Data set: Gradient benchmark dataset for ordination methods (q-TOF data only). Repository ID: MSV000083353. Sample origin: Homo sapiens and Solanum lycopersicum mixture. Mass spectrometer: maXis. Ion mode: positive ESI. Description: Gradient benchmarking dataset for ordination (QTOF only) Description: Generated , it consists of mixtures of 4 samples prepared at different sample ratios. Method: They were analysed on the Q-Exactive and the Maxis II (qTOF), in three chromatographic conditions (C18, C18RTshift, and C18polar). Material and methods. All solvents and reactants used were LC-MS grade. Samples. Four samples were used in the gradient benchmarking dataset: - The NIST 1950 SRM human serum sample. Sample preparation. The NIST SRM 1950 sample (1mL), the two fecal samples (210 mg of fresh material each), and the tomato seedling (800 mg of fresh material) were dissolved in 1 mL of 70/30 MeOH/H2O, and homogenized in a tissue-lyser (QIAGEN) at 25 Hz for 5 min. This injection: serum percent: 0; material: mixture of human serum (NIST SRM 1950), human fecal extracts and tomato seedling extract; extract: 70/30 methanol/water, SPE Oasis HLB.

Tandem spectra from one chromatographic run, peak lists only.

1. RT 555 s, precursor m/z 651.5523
{"data": [[165.059,5],[260.127,4],[315.089,5],[321.251,7],[335.185,5],[337.122,5],[337.203,4],[337.271,100],[338.276,21],[355.214,4],[356.228,4],[442.381,4],[622.035,12],[649.416,4]]}

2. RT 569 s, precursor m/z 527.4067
{"data": [[95.086,7],[98.976,24],[109.100,5],[116.986,8],[177.122,4],[189.123,100],[190.125,6],[198.128,74],[199.130,6],[321.278,6],[335.226,11],[336.229,4],[358.265,42],[358.764,20],[359.273,5],[377.237,46],[378.241,12]]}

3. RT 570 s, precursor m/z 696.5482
{"data": [[189.122,14],[198.128,17],[358.263,44],[358.765,18],[359.266,6],[361.271,100],[362.275,9],[377.238,7]]}

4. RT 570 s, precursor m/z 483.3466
{"data": [[145.102,2],[186.128,2],[317.245,2],[319.262,43],[320.263,10],[321.278,5],[397.269,2],[481.334,7],[481.370,14],[483.344,100]]}

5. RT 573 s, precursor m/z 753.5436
{"data": [[328.150,8],[399.243,5],[425.341,5],[592.433,100],[593.439,39],[594.443,8],[608.437,5],[610.446,19],[611.453,7],[717.529,8],[718.530,8]]}

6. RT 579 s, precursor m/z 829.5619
{"data": [[277.210,10],[426.275,100],[427.279,91],[428.280,19],[574.322,5],[827.540,4],[829.553,34]]}

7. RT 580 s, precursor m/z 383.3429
{"data": [[109.104,2],[119.957,2],[129.048,2],[140.986,2],[145.098,2],[147.090,2],[151.075,3],[160.098,7],[161.104,2],[173.108,18],[174.111,4],[187.019,2],[187.119,4],[187.143,2],[192.938,1],[209.075,2],[229.175,2],[236.094,1],[303.182,2],[349.185,2],[381.332,2],[383.342,100]]}

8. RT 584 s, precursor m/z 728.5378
{"data": [[197.121,4],[337.204,9],[374.261,9],[375.251,18],[376.250,4],[377.266,100],[378.272,12]]}

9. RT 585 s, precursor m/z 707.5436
{"data": [[341.197,4],[353.270,47],[354.272,9],[375.251,100],[376.254,18],[377.267,63],[378.268,12],[585.312,5],[705.452,4]]}

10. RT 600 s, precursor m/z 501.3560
{"data": [[107.084,3],[109.101,6],[123.039,4],[145.081,3],[166.092,3],[172.970,3],[177.053,5],[179.178,4],[193.082,3],[211.065,3],[219.088,3],[269.103,4],[275.025,3],[305.130,3],[308.207,3],[341.016,4],[372.254,3],[399.329,4],[498.372,3],[499.337,9],[499.378,22],[501.353,100]]}

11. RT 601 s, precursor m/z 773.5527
{"data": [[184.069,5],[393.262,98],[394.264,27],[401.266,11],[402.259,4],[403.280,100],[404.283,28],[405.286,4]]}

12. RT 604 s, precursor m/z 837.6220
{"data": [[375.249,18],[376.263,4],[483.365,5],[484.350,23],[485.357,100],[486.361,32]]}

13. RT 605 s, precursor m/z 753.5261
{"data": [[125.020,5],[375.249,81],[376.253,22],[401.265,100],[402.267,25],[403.283,6]]}

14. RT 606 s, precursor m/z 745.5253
{"data": [[375.250,96],[376.253,22],[377.256,4],[393.260,100],[394.265,26]]}

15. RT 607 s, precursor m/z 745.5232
{"data": [[375.250,100],[376.254,22],[393.260,91],[394.264,22]]}

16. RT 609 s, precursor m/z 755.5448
{"data": [[184.073,9],[375.249,100],[376.252,26],[401.264,11],[403.280,79],[404.282,17]]}

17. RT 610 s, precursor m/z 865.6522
{"data": [[227.103,6],[321.279,5],[403.281,39],[404.285,14],[483.342,14],[484.351,26],[485.358,100],[486.363,29],[487.372,5]]}

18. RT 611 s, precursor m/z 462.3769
{"data": [[149.095,7],[165.091,27],[166.097,11],[177.090,5],[178.101,16],[203.108,16],[205.122,100],[206.126,11],[444.351,5]]}

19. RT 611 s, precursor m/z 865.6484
{"data": [[227.103,14],[321.273,7],[403.280,20],[404.285,6],[483.344,21],[484.346,24],[485.360,100],[486.361,25],[487.367,6],[517.284,4]]}

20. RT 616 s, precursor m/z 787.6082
{"data": [[184.072,39],[375.180,4],[379.281,7],[401.267,90],[402.269,100],[403.278,19],[404.273,6],[405.243,4],[405.298,79],[406.298,36],[407.310,11],[433.293,16],[434.296,5]]}

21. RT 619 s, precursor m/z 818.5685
{"data": [[277.213,8],[401.264,29],[402.268,6],[440.287,100],[441.291,29],[442.296,5]]}

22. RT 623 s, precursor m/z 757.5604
{"data": [[379.281,10],[401.264,100],[402.268,27]]}

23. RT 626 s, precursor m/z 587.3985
{"data": [[98.976,11],[113.059,26],[177.007,7],[188.113,16],[209.119,100],[210.123,6],[218.123,67],[219.016,17],[301.249,7],[333.209,15],[357.208,25],[361.205,16],[375.218,80],[376.225,18],[398.255,21],[398.757,13],[399.219,18],[400.227,8],[417.228,24],[418.232,7],[477.246,7],[558.013,12]]}

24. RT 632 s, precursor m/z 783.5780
{"data": [[184.071,4],[401.265,100],[402.268,31],[405.296,84],[406.301,7]]}

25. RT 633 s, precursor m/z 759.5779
{"data": [[377.264,100],[378.268,19],[405.295,79],[406.299,21]]}

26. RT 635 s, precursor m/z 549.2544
{"data": [[164.141,14],[165.089,18],[197.082,14],[212.034,35],[327.161,16],[362.301,14],[433.239,17],[460.195,16],[461.188,18],[461.232,15],[462.213,17],[462.245,28],[477.279,18],[490.164,16],[490.236,53],[493.993,20],[495.277,18],[520.242,16],[521.149,16],[521.253,100],[522.268,15],[547.296,15]]}

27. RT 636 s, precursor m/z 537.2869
{"data": [[163.106,4],[185.025,5],[187.147,5],[256.268,5],[311.188,12],[312.193,4],[421.250,4],[422.254,5],[435.252,10],[436.265,9],[437.264,19],[463.233,6],[464.242,4],[494.267,6],[508.239,8],[509.286,54],[510.285,22],[511.292,6],[521.255,6],[522.262,12],[523.268,4],[537.284,100]]}

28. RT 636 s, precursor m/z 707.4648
{"data": [[151.076,7],[165.090,5],[184.068,6],[186.943,7],[328.152,10],[331.201,5],[349.270,14],[350.281,10],[351.182,7],[357.233,6],[363.283,5],[367.253,6],[385.269,8],[459.266,5],[581.375,9],[582.301,10],[582.379,100],[583.380,42],[584.382,9],[705.378,6],[705.457,7],[707.467,47]]}

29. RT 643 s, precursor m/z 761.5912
{"data": [[377.265,18],[378.267,5],[379.280,45],[380.284,11],[405.295,100],[406.299,26]]}

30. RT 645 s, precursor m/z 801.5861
{"data": [[178.961,5],[184.072,7],[269.186,6],[277.249,6],[301.255,6],[319.184,7],[337.163,6],[337.198,13],[338.209,6],[377.266,26],[378.260,5],[379.286,6],[380.282,5],[401.260,8],[405.296,59],[406.302,11],[419.274,100],[420.273,34],[421.275,10],[445.340,26],[446.333,7],[447.283,5]]}

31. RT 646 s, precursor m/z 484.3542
{"data": [[321.277,100],[322.280,20],[484.350,90]]}

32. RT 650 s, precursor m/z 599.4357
{"data": [[165.092,5],[171.117,4],[221.150,8],[303.193,4],[319.193,31],[320.197,5],[337.203,100],[338.205,19],[355.212,8]]}

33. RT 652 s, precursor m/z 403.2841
{"data": [[93.073,66],[117.956,75],[118.961,86],[121.097,71],[130.997,68],[138.135,63],[139.005,60],[157.015,97],[166.981,75],[175.029,76],[181.047,79],[202.079,63],[207.066,80],[215.015,91],[231.012,100],[245.031,72],[247.930,81],[269.942,66],[296.958,71],[332.940,73],[337.172,67],[387.264,69]]}

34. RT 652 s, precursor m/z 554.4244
{"data": [[97.096,8],[98.978,4],[135.113,7],[149.013,11],[151.147,4],[167.019,7],[191.019,7],[198.125,5],[207.131,11],[223.049,19],[244.150,13],[265.254,11],[271.153,5],[321.211,14],[339.221,100],[339.290,7],[340.223,17],[341.225,6],[357.231,15],[376.272,24],[395.240,15],[413.260,6]]}

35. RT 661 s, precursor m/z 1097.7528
{"data": [[215.052,6],[265.145,4],[271.043,5],[283.051,5],[303.264,6],[335.179,9],[337.170,11],[339.110,9],[341.100,6],[349.202,9],[355.115,4],[367.141,5],[375.193,10],[377.199,11],[417.206,6],[435.209,13],[436.213,7],[437.216,100],[438.220,37],[439.213,39],[440.212,4]]}

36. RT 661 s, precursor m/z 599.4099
{"data": [[95.084,13],[109.101,16],[121.100,15],[181.050,14],[183.030,17],[187.025,18],[197.047,13],[199.026,16],[269.031,15],[283.045,17],[303.267,47],[321.277,100],[322.279,23],[335.186,16],[339.107,14],[349.201,15],[374.199,17],[375.196,38],[395.206,18],[437.217,54],[438.222,24],[439.215,24]]}

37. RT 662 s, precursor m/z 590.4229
{"data": [[98.975,11],[109.102,7],[116.985,7],[189.122,9],[201.005,7],[210.126,100],[219.016,11],[219.132,46],[321.274,40],[322.280,12],[335.222,16],[359.222,84],[360.226,23],[363.219,9],[377.234,66],[378.236,21],[400.270,38],[400.774,15],[401.233,50],[402.239,15],[419.245,28],[420.249,10]]}

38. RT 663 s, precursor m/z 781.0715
{"data": [[210.125,4],[400.270,13],[400.772,7],[403.277,100],[404.281,15]]}

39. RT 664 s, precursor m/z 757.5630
{"data": [[184.071,14],[377.263,25],[378.267,8],[403.279,100],[404.281,20]]}

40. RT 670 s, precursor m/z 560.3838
{"data": [[95.048,6],[113.060,21],[173.010,13],[175.005,7],[181.052,8],[183.030,12],[185.025,9],[187.022,11],[197.047,21],[199.040,10],[201.041,10],[209.083,15],[211.071,8],[253.247,8],[277.251,100],[278.254,26],[295.262,25],[309.167,12],[311.166,7],[366.197,8],[367.193,7],[411.199,7]]}

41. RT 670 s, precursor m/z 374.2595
{"data": [[95.049,47],[98.973,39],[113.059,100],[116.984,42],[125.020,32],[134.998,28],[158.992,19],[177.004,18],[195.019,10],[206.122,20],[219.014,14],[277.248,32],[295.156,11],[295.261,42],[317.239,14],[333.213,12],[334.210,16],[351.175,12],[351.217,64],[352.217,18],[369.227,52],[370.230,15]]}

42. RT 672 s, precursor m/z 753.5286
{"data": [[377.262,100],[378.266,26],[399.247,70],[400.251,19],[403.281,7]]}

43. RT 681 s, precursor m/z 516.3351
{"data": [[132.042,8],[134.061,42],[135.064,6],[160.010,8],[160.038,67],[161.039,6],[178.049,100],[179.057,14],[196.062,16],[238.070,87],[239.075,9],[257.269,4],[284.255,5]]}

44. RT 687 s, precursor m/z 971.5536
{"data": [[196.076,6],[335.206,7],[335.252,100],[336.197,6],[336.256,28],[337.257,9],[456.181,5],[495.238,5],[539.251,5],[553.338,5],[594.330,8],[644.865,5],[659.284,25],[660.277,12]]}

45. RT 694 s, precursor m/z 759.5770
{"data": [[184.072,11],[379.279,20],[380.285,4],[381.295,7],[403.279,100],[404.283,21]]}

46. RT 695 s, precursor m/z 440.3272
{"data": [[158.033,26],[159.037,3],[160.049,3],[176.044,2],[199.072,3],[305.279,14],[306.281,2],[422.310,1],[440.323,100]]}

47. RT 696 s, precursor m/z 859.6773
{"data": [[440.322,51],[441.330,100],[442.333,28],[443.337,4],[598.421,4],[857.655,22],[859.665,5]]}

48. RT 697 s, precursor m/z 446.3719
{"data": [[137.095,7],[149.094,12],[151.076,8],[163.111,10],[165.054,4],[165.090,100],[166.092,14],[167.071,14],[175.111,6],[177.090,13],[187.109,5],[189.090,8],[191.106,16],[203.105,8],[205.087,4],[205.122,15],[217.122,5],[219.136,6]]}

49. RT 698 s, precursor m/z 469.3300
{"data": [[187.035,100],[188.040,11],[469.326,14]]}

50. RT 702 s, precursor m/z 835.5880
{"data": [[136.042,4],[154.050,14],[184.072,4],[265.248,5],[278.138,4],[362.231,4],[400.288,8],[418.295,100],[419.298,23]]}

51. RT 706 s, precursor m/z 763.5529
{"data": [[184.072,39],[195.060,6],[213.159,5],[245.152,6],[309.255,52],[310.265,7],[337.249,30],[338.251,13],[355.263,89],[356.267,23],[357.275,13],[358.280,5],[365.128,8],[373.272,47],[374.274,15],[379.280,100],[380.281,22],[381.290,6],[391.273,6],[407.310,37],[408.314,14],[421.293,11]]}

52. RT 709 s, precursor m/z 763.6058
{"data": [[309.255,6],[355.259,13],[357.276,11],[373.273,8],[379.281,100],[380.282,25],[407.311,46],[408.314,12]]}

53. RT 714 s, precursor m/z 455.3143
{"data": [[173.020,100],[174.023,13],[228.066,6],[436.286,7],[455.312,16]]}

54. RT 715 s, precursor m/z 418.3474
{"data": [[109.064,4],[121.065,4],[136.051,17],[137.059,100],[138.066,23],[150.068,8],[153.053,5],[163.076,16],[177.091,90],[178.095,11],[191.107,25],[192.112,4],[255.210,6],[273.221,5],[400.333,14],[401.338,6],[418.343,15]]}

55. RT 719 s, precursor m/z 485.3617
{"data": [[85.028,2],[105.075,2],[123.080,3],[161.126,2],[191.068,2],[193.140,2],[197.081,2],[203.064,2],[209.079,2],[211.879,2],[237.172,2],[337.158,2],[339.203,3],[424.363,2],[427.361,2],[448.389,2],[467.337,4],[482.352,7],[482.380,6],[483.273,2],[483.350,30],[485.358,100]]}

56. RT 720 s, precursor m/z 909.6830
{"data": [[405.295,4],[447.306,61],[448.314,12],[483.340,15],[483.375,7],[484.348,5],[485.295,4],[485.357,100],[486.358,24]]}

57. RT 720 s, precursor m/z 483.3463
{"data": [[85.028,3],[119.080,1],[123.040,2],[163.152,1],[187.073,2],[203.064,3],[211.877,1],[223.092,2],[228.113,2],[233.974,1],[237.113,2],[239.103,1],[265.100,2],[266.932,2],[282.060,2],[317.209,1],[353.933,1],[425.269,1],[445.338,1],[465.341,1],[481.365,23],[483.342,100]]}

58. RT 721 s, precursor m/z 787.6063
{"data": [[184.072,37],[405.296,100],[406.300,28]]}

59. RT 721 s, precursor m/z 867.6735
{"data": [[405.296,5],[481.358,5],[482.366,10],[483.340,16],[485.358,100],[486.360,39],[487.354,7]]}

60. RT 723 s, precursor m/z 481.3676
{"data": [[109.028,2],[133.987,2],[153.989,2],[160.116,2],[160.959,2],[165.097,2],[181.083,2],[188.067,2],[191.970,2],[203.005,2],[237.109,3],[237.135,2],[244.895,2],[263.069,2],[283.914,2],[284.958,2],[303.956,2],[358.938,2],[429.385,2],[479.258,2],[479.346,3],[481.364,100]]}

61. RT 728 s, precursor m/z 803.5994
{"data": [[361.267,5],[405.296,70],[406.300,19],[421.291,100],[422.296,28]]}

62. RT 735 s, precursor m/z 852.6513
{"data": [[319.259,10],[393.294,19],[394.299,4],[481.327,9],[481.365,17],[482.274,6],[482.336,100],[483.339,39],[484.341,7]]}

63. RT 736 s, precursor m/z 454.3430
{"data": [[119.092,5],[120.079,3],[131.979,3],[159.118,4],[163.108,4],[172.047,20],[173.049,4],[175.064,4],[187.077,3],[199.105,3],[200.201,3],[203.967,3],[213.088,11],[223.092,3],[224.093,4],[292.209,3],[295.162,4],[305.284,20],[306.284,5],[309.208,3],[365.188,4],[454.341,100]]}
